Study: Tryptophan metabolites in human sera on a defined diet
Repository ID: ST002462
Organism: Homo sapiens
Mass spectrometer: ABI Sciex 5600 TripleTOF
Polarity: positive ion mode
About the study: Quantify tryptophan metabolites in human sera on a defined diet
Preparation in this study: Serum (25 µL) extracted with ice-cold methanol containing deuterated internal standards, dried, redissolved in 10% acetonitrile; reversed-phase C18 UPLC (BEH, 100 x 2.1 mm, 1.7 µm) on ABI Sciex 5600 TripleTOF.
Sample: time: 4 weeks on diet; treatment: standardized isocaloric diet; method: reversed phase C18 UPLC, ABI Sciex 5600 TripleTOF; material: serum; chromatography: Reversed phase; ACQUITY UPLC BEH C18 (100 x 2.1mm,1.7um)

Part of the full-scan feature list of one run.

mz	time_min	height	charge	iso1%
366.342	13.49	3.8e2	-	-
414.283	13.49	2.7e2	-	-
363.224	13.49	1.8e2	-	-
407.326	13.49	1.5e2	-	-
108.090	13.53	3.9e2	-	-
251.191	13.53	3.5e2	-	-
159.153	13.53	2.4e2	-	-
69.049	13.53	2.0e2	-	-
420.370	13.53	1.6e2	-	-
266.669	13.57	5.7e2	-	-
416.284	13.57	5.6e2	-	-
441.347	13.57	5.3e2	-	-
340.321	13.57	4.6e2	-	-
335.258	13.57	3.6e2	-	-
333.242	13.57	2.9e2	-	-
347.262	13.57	2.6e2	-	-
165.179	13.57	2.1e2	-	-
179.197	13.57	2.0e2	-	-
343.370	13.57	1.5e2	-	-
53.016	13.61	4.3e2	-	-
339.324	13.61	3.6e2	2	37
367.287	13.61	3.1e2	-	-
364.326	13.61	2.9e2	-	-
349.327	13.61	2.1e2	-	-
323.257	13.61	1.9e2	-	-
457.349	13.61	1.7e2	-	-
95.093	13.61	1.4e2	-	-
371.403	13.61	1.3e2	-	-
241.278	13.61	1.1e2	-	-
391.831	13.61	1.1e2	-	-
81.076	13.61	8.9e1	-	-
234.117	13.61	7.4e1	-	-
269.240	13.65	3.9e2	-	-
449.344	13.65	3.5e2	-	-
361.315	13.65	3.4e2	-	-
491.906	13.65	3.1e2	-	-
445.420	13.65	2.9e2	-	-
397.430	13.65	2.4e2	-	-
405.313	13.65	2.2e2	-	-
445.348	13.65	2.0e2	-	-
207.196	13.65	1.9e2	-	-
311.255	13.65	1.8e2	-	-
365.236	13.65	1.7e2	-	-
405.420	13.65	1.3e2	-	-
482.023	13.65	1.1e2	-	-
279.123	13.65	8.7e1	-	-
291.681	13.69	5.2e2	2	36
494.889	13.69	4.4e2	-	-
469.893	13.69	3.6e2	-	-
439.863	13.69	2.2e2	-	-
197.173	13.69	1.9e2	-	-
424.332	13.69	1.8e2	-	-
466.675	13.69	1.6e2	-	-
250.205	13.72	6.1e2	-	-
221.199	13.72	5.9e2	-	-
211.191	13.72	5.0e2	-	-
362.344	13.72	4.8e2	-	-
227.189	13.72	4.2e2	-	-
295.295	13.72	4.2e2	-	-
198.205	13.72	4.0e2	-	-
447.875	13.72	3.7e2	-	-
209.175	13.72	3.7e2	-	-
193.178	13.72	3.6e2	-	-
368.361	13.72	3.6e2	-	-
399.369	13.72	3.0e2	-	-
372.363	13.72	2.9e2	-	-
175.165	13.72	2.9e2	-	-
425.859	13.72	2.6e2	-	-
437.316	13.72	2.5e2	-	-
191.162	13.72	2.5e2	-	-
334.349	13.72	2.5e2	-	-
203.186	13.72	2.3e2	-	-
179.161	13.72	2.2e2	-	-
208.192	13.72	2.2e2	-	-
173.149	13.72	2.2e2	-	-
181.176	13.72	2.1e2	-	-
163.164	13.72	2.0e2	-	-
359.341	13.72	1.4e2	-	-
236.191	13.72	1.2e2	-	-
217.203	13.72	1.0e2	-	-
417.817	13.76	6.1e2	-	-
414.834	13.76	5.1e2	-	-
417.344	13.76	4.2e2	2	42
52.021	13.76	3.4e2	-	-
246.256	13.76	3.2e2	-	-
395.329	13.76	2.9e2	-	-
406.825	13.76	2.3e2	-	-
104.115	13.76	1.7e2	-	-
54.035	13.76	1.0e2	-	-
164.161	13.76	8.4e1	-	-
397.358	13.84	5.4e2	-	-
282.309	13.88	5.1e2	-	-
406.322	13.88	5.1e2	-	-
353.272	13.88	4.9e2	-	-
255.261	13.88	3.9e2	-	-
493.377	13.88	2.5e2	-	-
418.318	13.88	1.8e2	-	-
345.318	13.88	1.6e2	-	-
487.366	13.88	1.5e2	-	-
211.133	13.88	1.5e2	-	-
